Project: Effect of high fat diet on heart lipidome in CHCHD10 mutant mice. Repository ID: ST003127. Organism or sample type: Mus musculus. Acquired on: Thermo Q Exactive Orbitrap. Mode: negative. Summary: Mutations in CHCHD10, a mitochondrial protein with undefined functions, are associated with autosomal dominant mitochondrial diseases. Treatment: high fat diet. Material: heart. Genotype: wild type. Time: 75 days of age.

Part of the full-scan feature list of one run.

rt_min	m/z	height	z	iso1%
1.96	497.9884	1.8e5	-	-
1.96	550.0859	1.8e5	-	-
1.96	477.9956	1.8e5	-	-
1.96	290.0345	1.7e5	-	-
1.96	656.0235	1.7e5	-	-
1.96	446.0846	1.7e5	-	-
1.96	365.9912	1.6e5	-	-
1.96	376.0204	1.6e5	-	-
1.96	381.9653	1.6e5	-	-
1.96	434.8434	1.6e5	-	-
1.96	420.9055	1.5e5	-	-
1.96	403.0466	1.5e5	-	-
1.96	353.0273	1.5e5	-	-
1.96	540.0569	1.4e5	-	-
1.96	475.9577	1.3e5	-	-
1.96	512.0086	1.3e5	-	-
1.96	267.0063	1.1e5	-	-
1.96	439.0553	1.1e5	-	-
1.96	269.0549	1.1e5	-	-
1.98	258.0751	6.6e5	-	-
1.98	440.0289	6.6e5	-	-
1.98	451.9457	6.4e5	-	-
1.98	494.0372	6.0e5	-	-
1.98	543.0625	5.9e5	-	-
1.98	699.9789	5.7e5	-	-
1.98	662.0234	5.7e5	-	-
1.98	628.1772	5.6e5	-	-
1.98	358.0930	5.6e5	-	-
1.98	354.9658	5.5e5	-	-
1.98	517.9367	5.4e5	-	-
1.98	759.9170	5.4e5	-	-
1.98	668.0775	5.3e5	-	-
1.98	581.0189	5.2e5	-	-
1.98	299.0880	5.0e5	-	-
1.98	684.0047	4.9e5	-	-
1.98	533.9112	4.7e5	-	-
1.98	455.0297	4.5e5	-	-
1.98	603.0011	4.5e5	-	-
1.98	743.9432	4.4e5	-	-
1.98	455.1024	4.3e5	-	-
1.98	513.9622	4.3e5	-	-
1.98	721.9609	4.3e5	-	-
1.98	670.8796	4.1e5	-	-
1.98	543.0162	4.0e5	-	-
1.98	672.8769	4.0e5	-	-
1.98	523.9916	3.9e5	-	-
1.98	410.1275	3.9e5	-	-
1.98	471.0038	3.8e5	-	-
1.98	565.0447	3.7e5	-	-
1.98	341.0062	3.6e5	-	-
1.98	529.9356	3.6e5	-	-
1.98	634.0418	3.5e5	-	-
1.98	618.9766	3.5e5	-	-
1.98	635.0246	3.4e5	-	-
1.98	775.8903	3.4e5	-	-
1.98	761.9140	3.3e5	-	-
1.98	293.0782	3.3e5	-	-
1.98	370.9401	3.2e5	-	-
1.98	884.9310	3.2e5	-	-
1.98	305.0474	3.2e5	-	-
1.98	285.1129	3.1e5	-	-
1.98	419.0214	3.1e5	-	-
1.98	471.9876	3.0e5	-	-
1.98	382.1010	3.0e5	-	-
1.98	452.1384	2.9e5	-	-
1.98	539.9660	2.9e5	-	-
1.98	384.0377	2.9e5	-	-
1.98	376.9943	2.9e5	-	-
1.98	607.9531	2.8e5	-	-
1.98	501.9631	2.8e5	-	-
1.98	569.9083	2.7e5	-	-
1.98	674.1320	2.6e5	-	-
1.98	493.9310	2.6e5	-	-
1.98	672.9816	2.6e5	-	-
1.98	831.0485	2.6e5	-	-
1.98	527.0884	2.6e5	-	-
1.98	535.9085	2.5e5	-	-
1.98	362.9081	2.5e5	-	-
1.98	330.0700	2.5e5	-	-
1.98	601.8989	2.4e5	-	-
1.98	424.0560	2.4e5	-	-
1.98	531.9341	2.4e5	-	-
1.98	498.0321	2.3e5	-	-
1.98	583.8383	2.3e5	-	-
1.98	225.0618	2.3e5	-	-
1.98	547.9258	2.2e5	-	-
1.98	853.0296	2.2e5	-	-
1.98	477.0583	2.2e5	-	-
1.98	406.9374	2.2e5	-	-
1.98	476.0064	2.2e5	-	-
1.98	354.0270	2.2e5	-	-
1.98	295.0010	2.1e5	-	-
1.98	676.9336	2.1e5	-	-
1.98	531.9521	2.1e5	-	-
1.98	922.8874	2.0e5	-	-
1.98	508.0173	2.0e5	-	-
1.98	325.0325	2.0e5	-	-
1.98	461.0844	2.0e5	-	-
1.98	337.0539	2.0e5	-	-
1.98	338.9916	1.9e5	-	-
1.98	705.9868	1.9e5	-	-
1.98	837.0577	1.9e5	-	-
1.98	451.0990	1.9e5	-	-
1.98	688.8501	1.8e5	-	-
1.98	587.0266	1.8e5	-	-
1.98	315.0718	1.8e5	-	-
1.98	868.9565	1.7e5	-	-
1.98	328.9630	1.7e5	-	-
1.98	431.0914	1.7e5	-	-
1.98	759.0556	1.7e5	-	-
1.98	906.9120	1.7e5	-	-
1.98	314.0975	1.7e5	-	-
1.98	760.0409	1.6e5	-	-
1.98	376.0089	1.6e5	-	-
1.98	553.9337	1.4e5	-	-
1.98	238.0723	1.4e5	-	-
1.98	900.9051	1.3e5	-	-
1.98	660.9606	1.2e5	-	-
2.00	335.0613	6.8e5	-	-
2.00	259.9403	5.6e5	-	-
2.00	411.9929	5.1e5	-	-
2.00	336.0916	5.0e5	-	-
2.00	593.0151	4.5e5	-	-
2.00	624.0683	4.3e5	-	-
2.00	243.9663	3.8e5	-	-
2.00	385.1481	3.6e5	-	-
2.00	577.0413	3.5e5	-	-
2.00	389.1317	3.4e5	-	-
2.00	217.0299	3.3e5	-	-
2.00	846.9755	3.2e5	-	-
2.00	737.9351	3.2e5	-	-
2.00	793.0923	3.1e5	-	-
2.00	718.0304	3.1e5	-	-
2.00	862.9493	2.9e5	-	-
2.00	787.0371	2.9e5	-	-
2.00	809.0198	2.5e5	-	-
2.00	755.1362	2.4e5	-	-
2.00	599.0698	2.3e5	-	-
2.00	432.0411	2.3e5	-	-
2.00	280.0110	2.3e5	-	-
2.00	815.0738	2.3e5	-	-
2.00	749.0810	2.3e5	-	-
2.00	652.1029	2.2e5	-	-
2.00	511.1613	2.2e5	-	-
2.00	509.9699	2.1e5	-	-
2.00	514.0054	2.0e5	-	-
2.00	343.0036	2.0e5	-	-
2.00	869.0030	2.0e5	-	-
2.00	701.9754	1.7e5	-	-
2.00	739.9314	1.6e5	-	-
2.00	273.1459	1.3e5	-	-
2.02	281.0363	6.7e5	-	-
2.02	293.0495	6.3e5	-	-
2.02	412.1590	5.8e5	-	-
2.02	436.0988	5.1e5	-	-
2.02	295.9850	4.0e5	-	-
2.02	329.0864	2.8e5	-	-
2.02	268.0707	2.7e5	-	-
2.02	308.0991	2.7e5	-	-
2.02	282.0847	2.6e5	-	-
2.02	398.1432	1.8e5	-	-
2.02	362.1209	1.8e5	-	-
2.02	365.0505	1.7e5	-	-
2.02	642.1184	1.7e5	-	-
2.02	646.0486	1.7e5	-	-
2.02	472.0137	1.5e5	-	-
2.02	452.0831	1.4e5	-	-
2.02	306.0583	1.3e5	-	-
2.02	275.0323	1.0e5	-	-
2.04	226.9966	6.2e5	-	-
2.04	395.1321	5.6e5	-	-
2.04	289.0681	5.0e5	1	10
2.04	316.0346	3.7e5	-	-
2.04	372.1051	2.9e5	-	-
2.04	291.0063	1.4e5	-	-
2.04	298.0017	1.4e5	-	-
2.04	319.0785	1.2e5	-	-
2.04	209.0667	9.8e4	-	-
2.04	462.1922	8.9e4	-	-
2.04	283.0686	8.3e4	-	-
2.06	298.0240	3.5e5	-	-
2.06	287.0019	3.5e5	-	-
2.06	248.0402	2.7e5	-	-
2.06	265.0194	2.3e5	-	-
2.06	276.0411	2.0e5	-	-
2.06	228.9936	1.9e5	-	-
2.06	219.0148	1.6e5	-	-
2.06	320.0622	1.4e5	-	-
2.06	313.9970	9.1e4	-	-
2.06	533.1063	8.2e4	-	-
2.06	238.0758	8.0e4	-	-
2.06	364.0666	7.5e4	-	-
2.06	439.0861	7.1e4	-	-
2.06	414.1266	5.9e4	-	-
2.08	269.0881	5.4e5	-	-
2.08	332.0967	1.4e5	-	-
2.08	485.2005	8.4e4	-	-
2.08	352.1226	5.9e4	-	-
2.08	307.0737	5.5e4	-	-
2.08	331.1150	5.4e4	-	-
2.08	248.9248	5.3e4	-	-
2.10	343.1182	2.8e5	-	-
2.10	247.0633	2.7e5	-	-
2.10	258.0500	2.5e5	-	-
2.10	462.1735	8.7e4	-	-
2.10	454.1394	7.4e4	-	-
2.10	785.1542	7.3e4	-	-
2.10	370.1368	6.6e4	-	-
2.10	321.0638	6.0e4	-	-
2.10	249.0618	6.0e4	-	-
2.10	482.9537	5.4e4	-	-
2.11	231.0320	5.5e5	1	8
2.11	236.0212	4.4e5	-	-
2.11	276.0775	2.3e5	1	16
2.11	431.1411	2.3e5	1	17
2.11	395.0612	2.1e5	-	-
2.11	363.1114	2.1e5	-	-
2.11	273.0498	1.9e5	-	-
2.11	408.0971	1.5e5	-	-
2.11	357.1066	1.4e5	-	-
2.11	257.0759	1.2e5	-	-
2.11	274.0337	1.2e5	-	-
2.11	392.1199	1.1e5	-	-
2.11	474.0437	1.1e5	-	-
2.11	245.0483	1.0e5	-	-
2.11	611.1459	9.7e4	-	-
2.11	342.0883	9.6e4	-	-
2.11	242.0757	9.2e4	-	-
2.11	272.0903	8.2e4	-	-
2.11	346.0909	7.5e4	-	-
2.11	341.0799	7.4e4	-	-
2.11	320.1157	6.8e4	-	-
2.11	347.0787	6.3e4	-	-
2.11	225.0996	5.5e4	-	-
2.11	444.0329	5.3e4	-	-
2.11	437.2146	5.3e4	-	-
2.11	407.1002	5.1e4	-	-
2.13	201.0382	2.3e5	-	-
2.13	359.1254	1.4e5	1	32
2.13	230.0356	1.2e5	-	-
2.13	250.1299	7.3e4	-	-
2.13	316.1212	6.4e4	-	-
2.13	221.0125	6.1e4	-	-
2.13	254.0803	5.5e4	-	-
2.13	386.1145	5.4e4	-	-
2.15	263.0412	4.8e5	1	15
2.15	331.0847	1.0e5	-	-
2.15	402.1380	7.8e4	-	-
2.17	277.1231	3.8e5	1	11
2.17	367.1547	6.9e4	-	-
2.17	279.0725	6.6e4	-	-
2.17	324.1456	5.0e4	-	-
2.19	323.0988	3.1e5	1	12
2.19	269.0438	2.2e5	1	13
2.19	355.1106	1.1e5	-	-
2.19	233.0670	8.6e4	-	-
2.19	409.1656	7.8e4	-	-
2.19	261.1348	5.4e4	-	-
2.19	444.1487	5.2e4	-	-
2.29	659.3965	5.5e4	1	50
2.37	329.1150	1.5e5	1	23
2.41	369.2289	2.0e5	1	23
2.43	341.1161	6.2e4	1	24
2.55	497.1687	8.1e4	1	29
2.57	313.1203	1.2e5	-	-
2.60	242.1768	1.3e5	1	14
2.66	447.1355	6.1e4	1	24
2.70	329.2342	1.9e5	1	20
2.72	376.1775	1.4e5	1	25
2.80	283.1112	8.6e4	1	16
3.21	581.2421	1.1e5	1	41
3.29	464.2769	5.9e5	1	35
3.29	472.2222	3.0e5	1	30
3.29	488.2384	1.6e5	1	27
3.29	722.2927	7.3e4	1	23
3.29	686.4220	6.7e4	1	50
3.29	700.4373	6.0e4	1	50
3.31	1160.7260	6.0e4	-	-
3.33	812.4946	7.6e4	1	72
3.45	329.0477	5.7e5	1	12
3.45	392.0435	1.2e5	1	15
3.45	365.0243	9.5e4	1	16
3.47	375.0531	2.0e5	1	14
3.55	581.2423	2.7e5	1	36
3.69	432.2976	6.7e4	1	24
3.71	243.1970	7.2e4	1	17
3.77	431.1850	2.0e5	1	20
3.77	448.1754	9.4e4	1	22
3.77	421.1564	7.4e4	1	22
3.79	311.2236	6.1e4	-	-
3.85	661.2780	1.0e5	1	33
3.89	213.1501	6.4e4	1	12
3.91	561.2419	1.1e5	1	31
3.93	297.1536	6.8e5	1	18
3.95	265.1485	3.7e5	1	14
3.97	537.2419	1.2e5	1	32
3.97	583.2841	1.2e5	1	34
4.14	390.2409	1.9e5	1	22
4.14	453.2367	5.0e4	1	24
4.16	269.2129	9.2e4	1	22
4.16	458.3137	8.0e4	1	25
4.24	538.2817	6.3e4	1	29
4.26	643.2907	5.2e5	1	37
4.28	581.2423	7.7e4	1	37
4.30	590.2516	7.9e4	1	33
4.32	610.3193	8.2e4	1	40
4.36	609.2995	1.1e5	-	-
4.38	492.2396	8.9e4	1	29
4.42	295.2282	8.1e4	1	25
4.42	484.3287	5.3e4	1	36
4.42	586.3166	5.2e4	1	31
4.44	739.2491	2.0e5	1	34
4.44	704.2688	1.5e5	1	34
4.44	749.2478	1.3e5	1	35
4.44	817.2359	6.8e4	1	34
4.44	677.2481	5.6e4	1	23
4.44	807.2365	5.6e4	1	48
4.46	687.2775	5.3e5	1	34
4.46	755.2651	1.0e5	1	45
4.46	703.2510	9.0e4	-	-
4.46	1239.5860	8.4e4	1	49
4.46	719.2145	7.4e4	1	22
4.48	771.2388	5.2e4	-	-
4.50	544.2689	1.6e5	1	25
4.50	239.1656	1.6e5	1	14
4.52	379.1566	1.0e5	1	18
4.54	396.1467	1.3e5	1	19
4.54	522.2632	1.3e5	1	27
4.56	309.1749	8.5e4	1	14
4.56	663.2777	5.3e4	-	-
4.58	215.1655	2.0e5	1	14
4.61	279.1641	9.8e4	1	14
4.63	555.2739	1.0e5	1	28
4.67	645.3063	3.6e5	1	34
4.67	589.2735	5.0e4	1	34
4.69	512.3005	1.0e5	1	25
4.71	570.2856	6.2e4	1	39
4.77	562.3164	3.0e5	1	33
4.77	518.2553	8.9e4	1	27
4.81	531.2741	1.0e5	1	28
4.83	421.2277	2.6e5	1	27
4.90	317.2126	6.2e4	1	27
4.96	564.2958	1.2e5	1	27
4.96	575.2610	8.4e4	-	-
4.96	315.2541	6.6e4	-	-
4.98	537.2771	6.1e4	-	-
4.98	727.2985	6.1e4	1	35
4.99	732.2900	4.2e5	1	36
4.99	764.2813	1.7e5	-	-
4.99	757.2557	1.7e5	-	-
4.99	800.2771	1.3e5	-	-
4.99	474.2625	1.1e5	-	-
4.99	816.2939	9.6e4	-	-
4.99	765.2942	8.7e4	-	-
4.99	1074.6055	6.8e4	-	-
4.99	738.2769	6.4e4	-	-
4.99	894.2377	5.9e4	-	-
4.99	612.7201	5.6e4	-	-
5.01	742.2892	4.8e5	1	37
5.01	512.2993	4.0e5	1	24
5.01	696.2921	3.5e5	-	-
5.01	697.3101	2.5e5	1	34
5.01	810.2765	2.0e5	1	46
5.01	670.2902	1.8e5	1	40
5.01	656.3576	1.3e5	1	40
5.01	1315.6390	1.3e5	1	53
5.01	826.2485	1.2e5	1	44
5.01	700.3462	1.1e5	1	52
5.01	1309.6199	9.7e4	1	65
5.01	1169.6345	9.4e4	-	-
5.01	726.3104	8.6e4	-	-
5.01	748.2653	8.4e4	-	-
5.01	527.3169	8.2e4	-	-
5.01	762.2567	8.2e4	-	-
5.01	878.2638	8.0e4	1	25
5.01	1299.6210	7.6e4	1	87
5.01	410.2371	7.4e4	-	-
5.01	913.3895	6.5e4	-	-
5.01	1263.6242	6.1e4	-	-
5.01	753.2600	5.7e4	1	37
5.01	722.2602	5.7e4	-	-
5.03	748.3060	4.3e5	1	33
5.03	485.0689	3.6e5	1	21
5.03	1247.6504	3.1e5	1	93
5.03	758.2614	2.7e5	1	41
5.03	241.1810	1.9e5	1	18
5.03	656.3213	1.8e5	1	37
5.03	1196.6534	1.7e5	1	86
5.03	1231.6342	1.6e5	1	69
5.03	799.2647	1.3e5	-	-
5.03	1264.6355	1.2e5	1	68
5.03	557.2884	9.7e4	-	-
5.03	713.3774	9.4e4	1	22
5.03	749.2786	8.5e4	-	-
5.03	784.2604	7.1e4	-	-
5.03	611.9277	6.8e4	-	-
5.03	327.2330	5.7e4	-	-
5.03	878.5019	5.4e4	1	55
5.03	311.2230	5.3e4	-	-
5.03	832.2681	5.2e4	1	58
